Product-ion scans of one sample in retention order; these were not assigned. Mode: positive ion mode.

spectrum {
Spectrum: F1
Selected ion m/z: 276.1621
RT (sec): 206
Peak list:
88.968 (6)
116.075 (6)
118.941 (10)
120.956 (7)
128.073 (6)
132.992 (6)
133.007 (6)
136.951 (9)
147.008 (12)
149.019 (15)
153.954 (10)
156.016 (7)
159.967 (8)
164.130 (6)
165.998 (10)
166.999 (13)
176.985 (100)
177.990 (16)
178.999 (8)
195.005 (15)
200.009 (6)
202.995 (11)
203.008 (13)
212.120 (7)
230.140 (12)
236.037 (18)
248.150 (6)
258.135 (29)
}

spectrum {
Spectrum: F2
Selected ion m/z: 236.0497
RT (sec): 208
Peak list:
84.049 (17)
91.052 (21)
106.992 (73)
108.079 (23)
112.097 (18)
125.001 (58)
136.958 (41)
148.984 (23)
152.992 (59)
153.015 (22)
153.062 (27)
153.958 (44)
154.968 (23)
156.004 (19)
156.967 (17)
159.943 (19)
162.963 (18)
165.008 (23)
168.179 (17)
176.986 (100)
177.005 (20)
177.966 (19)
182.078 (27)
193.028 (39)
194.029 (20)
195.007 (37)
196.073 (18)
217.200 (18)
}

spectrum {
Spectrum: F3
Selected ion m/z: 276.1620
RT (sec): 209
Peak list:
72.938 (7)
110.066 (5)
116.966 (5)
132.996 (14)
135.944 (8)
148.995 (8)
149.023 (19)
152.056 (5)
154.966 (7)
156.079 (5)
158.981 (9)
172.017 (8)
174.989 (17)
176.985 (100)
179.000 (7)
194.995 (20)
195.009 (5)
196.003 (13)
203.005 (25)
213.134 (5)
219.083 (5)
221.009 (7)
230.142 (23)
236.029 (8)
236.040 (7)
246.881 (5)
258.138 (8)
261.113 (5)
}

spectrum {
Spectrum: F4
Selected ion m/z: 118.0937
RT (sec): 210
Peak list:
72.509 (100)
85.851 (100)
86.217 (100)
}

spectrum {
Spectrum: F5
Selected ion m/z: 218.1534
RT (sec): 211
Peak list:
85.027 (38)
114.982 (8)
115.055 (11)
118.981 (9)
129.078 (11)
129.974 (10)
132.994 (22)
133.055 (8)
133.078 (10)
134.972 (15)
135.947 (9)
136.953 (13)
142.997 (10)
144.103 (9)
148.986 (9)
149.965 (11)
154.968 (8)
158.978 (10)
159.979 (8)
164.979 (15)
173.002 (8)
176.985 (100)
177.008 (15)
177.992 (15)
185.992 (8)
194.994 (27)
195.992 (15)
197.075 (8)
}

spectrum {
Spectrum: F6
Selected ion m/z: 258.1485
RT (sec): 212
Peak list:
86.064 (24)
88.966 (27)
95.085 (25)
115.094 (25)
119.943 (21)
127.134 (26)
136.952 (37)
136.973 (33)
141.957 (42)
147.008 (27)
148.988 (42)
159.984 (49)
169.145 (23)
171.988 (25)
176.985 (100)
177.003 (34)
177.015 (32)
177.984 (23)
185.998 (26)
192.077 (22)
195.007 (22)
195.116 (29)
201.063 (23)
202.962 (21)
202.999 (44)
206.951 (21)
219.033 (47)
220.034 (21)
}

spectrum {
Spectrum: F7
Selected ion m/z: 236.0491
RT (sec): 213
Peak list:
98.013 (16)
106.942 (13)
106.980 (12)
106.999 (16)
110.951 (13)
114.987 (13)
117.956 (14)
125.003 (24)
125.109 (12)
135.941 (13)
136.957 (14)
139.081 (17)
146.013 (13)
148.016 (12)
148.989 (27)
149.060 (14)
152.071 (15)
153.000 (15)
158.974 (25)
172.002 (19)
172.917 (15)
175.016 (31)
176.986 (100)
190.977 (14)
193.026 (45)
195.035 (15)
206.027 (14)
234.068 (13)
}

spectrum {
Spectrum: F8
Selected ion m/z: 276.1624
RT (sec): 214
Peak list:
112.039 (4)
128.115 (4)
132.995 (6)
136.956 (11)
146.968 (4)
146.997 (6)
148.998 (11)
149.029 (10)
153.954 (4)
156.977 (6)
158.973 (18)
158.981 (5)
176.983 (100)
177.028 (4)
178.998 (6)
179.016 (6)
194.998 (24)
195.016 (4)
203.001 (4)
218.020 (6)
219.029 (7)
219.059 (4)
230.139 (5)
236.035 (6)
238.081 (4)
253.026 (4)
253.077 (4)
258.131 (7)
}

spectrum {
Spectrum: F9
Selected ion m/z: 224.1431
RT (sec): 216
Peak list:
77.039 (7)
79.054 (7)
91.055 (41)
91.961 (5)
93.069 (91)
94.075 (10)
103.053 (17)
106.045 (9)
118.061 (9)
120.946 (3)
121.063 (52)
135.001 (7)
137.998 (7)
139.987 (6)
145.989 (8)
146.811 (8)
150.999 (8)
152.024 (9)
157.169 (3)
158.022 (9)
160.953 (10)
161.075 (5)
163.042 (7)
165.054 (100)
165.063 (39)
168.201 (3)
184.933 (7)
}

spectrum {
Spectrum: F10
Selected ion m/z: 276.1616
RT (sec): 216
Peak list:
121.030 (5)
132.995 (8)
134.973 (7)
136.950 (7)
148.992 (16)
149.023 (8)
157.986 (6)
158.057 (6)
158.973 (19)
159.194 (5)
162.969 (8)
166.966 (5)
174.989 (7)
176.984 (100)
177.003 (15)
177.992 (5)
178.003 (6)
194.993 (25)
197.015 (8)
202.997 (18)
207.969 (6)
209.001 (5)
218.038 (6)
219.060 (9)
220.035 (8)
230.136 (9)
236.044 (9)
238.046 (8)
}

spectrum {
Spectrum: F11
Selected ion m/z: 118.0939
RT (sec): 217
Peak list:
83.039 (8)
92.046 (28)
106.103 (9)
118.098 (100)
}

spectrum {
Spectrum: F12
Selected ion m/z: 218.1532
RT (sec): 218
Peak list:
74.952 (19)
84.079 (16)
85.028 (72)
88.966 (29)
95.051 (20)
100.965 (44)
114.982 (16)
116.964 (17)
118.945 (20)
130.980 (26)
132.996 (42)
133.952 (17)
139.137 (17)
148.990 (75)
150.977 (17)
150.989 (35)
151.005 (16)
159.075 (19)
159.966 (18)
162.999 (16)
163.977 (17)
164.981 (15)
172.012 (16)
176.981 (100)
176.994 (71)
177.974 (23)
194.990 (30)
200.018 (15)
}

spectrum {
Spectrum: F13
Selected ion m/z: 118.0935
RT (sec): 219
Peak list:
90.955 (68)
94.960 (47)
97.035 (92)
106.053 (100)
108.956 (55)
}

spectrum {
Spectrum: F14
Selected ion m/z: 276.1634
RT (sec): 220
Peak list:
72.936 (8)
95.046 (4)
107.951 (4)
113.020 (4)
118.994 (5)
131.982 (5)
132.995 (10)
136.955 (7)
136.966 (5)
148.990 (19)
149.026 (20)
153.950 (5)
156.975 (6)
158.972 (16)
158.982 (8)
174.989 (15)
176.985 (100)
177.992 (5)
179.000 (7)
194.995 (18)
197.012 (7)
203.002 (26)
209.985 (4)
221.013 (15)
230.142 (10)
233.923 (5)
236.034 (30)
254.892 (5)
}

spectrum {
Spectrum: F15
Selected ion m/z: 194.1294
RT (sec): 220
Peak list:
77.039 (13)
102.973 (13)
105.068 (12)
107.049 (72)
107.070 (8)
107.086 (13)
118.024 (12)
135.045 (100)
135.157 (13)
136.057 (27)
170.906 (13)
175.015 (4)
179.101 (11)
}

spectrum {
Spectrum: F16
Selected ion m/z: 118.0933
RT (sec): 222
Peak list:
76.052 (34)
88.039 (69)
96.034 (100)
110.011 (46)
}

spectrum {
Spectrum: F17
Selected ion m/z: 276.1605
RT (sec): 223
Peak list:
90.950 (9)
114.985 (8)
132.103 (5)
132.995 (16)
133.030 (5)
148.983 (8)
149.024 (21)
149.987 (7)
153.960 (14)
154.045 (6)
158.977 (9)
172.019 (8)
174.981 (7)
174.991 (12)
176.985 (100)
178.999 (9)
194.066 (6)
194.996 (20)
195.998 (6)
200.007 (7)
201.043 (6)
202.017 (7)
203.002 (7)
219.039 (8)
219.058 (14)
221.003 (10)
231.134 (5)
236.036 (7)
}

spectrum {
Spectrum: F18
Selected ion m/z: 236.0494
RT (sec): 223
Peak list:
91.055 (16)
91.065 (20)
106.996 (16)
108.085 (19)
117.963 (16)
125.003 (63)
125.019 (29)
135.973 (32)
136.954 (18)
142.982 (14)
144.957 (16)
148.988 (22)
149.019 (25)
152.998 (18)
156.969 (19)
158.974 (14)
163.979 (17)
168.986 (16)
172.006 (15)
175.016 (28)
176.981 (100)
178.972 (25)
180.117 (16)
183.796 (14)
193.031 (34)
194.993 (26)
195.046 (19)
210.025 (16)
}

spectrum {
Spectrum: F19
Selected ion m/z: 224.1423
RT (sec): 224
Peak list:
78.043 (6)
91.054 (49)
92.060 (10)
93.069 (39)
94.071 (4)
99.045 (6)
101.040 (5)
103.056 (11)
107.051 (7)
119.046 (4)
119.089 (6)
120.944 (3)
121.065 (40)
127.976 (4)
136.059 (5)
136.952 (5)
148.988 (6)
153.007 (6)
157.083 (5)
162.056 (6)
165.056 (100)
165.077 (7)
166.056 (20)
179.126 (6)
202.969 (4)
206.170 (3)
221.048 (5)
224.145 (10)
}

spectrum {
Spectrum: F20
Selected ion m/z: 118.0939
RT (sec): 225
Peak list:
85.885 (26)
98.981 (100)
100.078 (78)
}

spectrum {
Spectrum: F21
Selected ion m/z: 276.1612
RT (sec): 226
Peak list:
102.946 (5)
128.062 (6)
130.981 (10)
136.954 (7)
148.991 (14)
149.025 (25)
149.963 (5)
153.942 (4)
158.975 (17)
163.973 (5)
176.984 (100)
179.043 (5)
192.997 (5)
194.995 (23)
196.007 (7)
203.001 (11)
204.009 (6)
211.114 (5)
219.056 (9)
219.269 (5)
230.134 (7)
235.032 (4)
236.038 (19)
236.082 (4)
238.043 (8)
238.225 (5)
252.919 (5)
258.136 (9)
}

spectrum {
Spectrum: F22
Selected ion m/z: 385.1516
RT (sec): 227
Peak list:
88.022 (62)
101.056 (10)
123.063 (9)
134.027 (63)
135.031 (11)
136.062 (100)
139.049 (17)
152.058 (9)
167.979 (9)
175.088 (11)
184.093 (9)
194.014 (11)
221.068 (12)
223.975 (12)
229.021 (12)
236.014 (10)
250.071 (15)
250.091 (11)
255.873 (12)
304.855 (10)
305.142 (9)
307.051 (12)
313.303 (11)
321.279 (10)
330.932 (9)
342.196 (11)
349.223 (10)
363.922 (10)
}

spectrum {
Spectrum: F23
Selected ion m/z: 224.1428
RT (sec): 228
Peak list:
78.039 (6)
79.054 (6)
84.961 (6)
88.946 (7)
91.053 (67)
92.085 (5)
93.071 (43)
93.085 (7)
94.074 (6)
97.028 (7)
103.055 (6)
103.069 (6)
107.045 (8)
119.046 (8)
119.056 (6)
121.062 (22)
136.063 (7)
148.982 (6)
164.803 (5)
165.054 (100)
166.056 (8)
171.014 (6)
171.032 (5)
181.028 (7)
194.943 (6)
197.024 (5)
204.084 (6)
206.088 (7)
}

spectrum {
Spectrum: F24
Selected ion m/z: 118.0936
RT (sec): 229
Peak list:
85.051 (40)
86.098 (100)
91.053 (67)
}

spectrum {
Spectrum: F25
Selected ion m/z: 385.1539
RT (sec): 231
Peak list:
84.083 (3)
88.022 (36)
90.013 (4)
128.997 (3)
131.992 (3)
134.002 (6)
134.027 (56)
136.062 (100)
136.083 (8)
137.059 (3)
137.069 (5)
156.081 (4)
160.980 (6)
189.065 (3)
207.963 (4)
210.094 (5)
224.071 (4)
240.007 (4)
244.846 (3)
246.953 (4)
247.972 (3)
250.074 (16)
251.079 (8)
263.001 (4)
270.119 (4)
285.033 (3)
331.854 (4)
355.038 (4)
}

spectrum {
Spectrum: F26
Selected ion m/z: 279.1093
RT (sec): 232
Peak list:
132.992 (11)
135.947 (10)
136.951 (39)
148.987 (17)
149.022 (75)
153.956 (44)
153.977 (28)
154.959 (9)
159.971 (11)
162.968 (17)
163.977 (16)
176.984 (100)
177.982 (11)
177.992 (11)
179.000 (25)
183.035 (15)
191.001 (11)
194.996 (30)
196.000 (10)
197.010 (26)
201.040 (14)
205.025 (14)
219.031 (10)
219.057 (51)
220.057 (16)
237.033 (15)
238.053 (24)
262.136 (9)
}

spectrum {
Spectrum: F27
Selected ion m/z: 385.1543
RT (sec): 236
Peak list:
88.017 (11)
88.024 (15)
88.040 (6)
120.032 (4)
134.027 (35)
136.062 (100)
137.052 (7)
137.065 (5)
137.074 (7)
143.032 (7)
147.054 (8)
206.902 (5)
214.972 (5)
226.132 (5)
226.959 (6)
232.063 (9)
250.075 (8)
250.125 (6)
253.068 (6)
269.943 (4)
300.010 (5)
300.867 (5)
307.881 (6)
313.108 (7)
322.202 (5)
323.888 (5)
348.900 (5)
362.999 (5)
}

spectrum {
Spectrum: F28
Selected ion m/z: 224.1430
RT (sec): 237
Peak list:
77.041 (7)
91.054 (42)
91.069 (6)
92.066 (6)
93.049 (4)
93.070 (64)
94.075 (11)
117.070 (5)
118.073 (5)
119.043 (13)
119.058 (7)
121.062 (39)
127.039 (6)
141.076 (4)
149.022 (13)
151.072 (9)
156.967 (6)
165.054 (100)
166.056 (17)
169.102 (5)
178.121 (8)
182.990 (5)
185.936 (13)
191.161 (7)
197.075 (6)
204.039 (6)
222.126 (5)
}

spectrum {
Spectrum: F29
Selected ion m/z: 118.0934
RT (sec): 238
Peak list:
102.964 (18)
105.037 (36)
113.962 (100)
}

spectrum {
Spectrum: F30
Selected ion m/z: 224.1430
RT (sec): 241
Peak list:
77.037 (10)
79.054 (26)
89.060 (10)
91.053 (100)
92.055 (17)
93.069 (61)
93.077 (59)
94.074 (13)
95.049 (10)
107.950 (11)
118.041 (11)
120.044 (10)
120.060 (10)
121.065 (60)
122.074 (13)
125.970 (13)
149.026 (35)
151.046 (13)
163.036 (13)
165.054 (71)
165.969 (12)
166.055 (23)
178.119 (10)
183.091 (15)
185.143 (10)
189.095 (13)
204.036 (14)
222.112 (13)
}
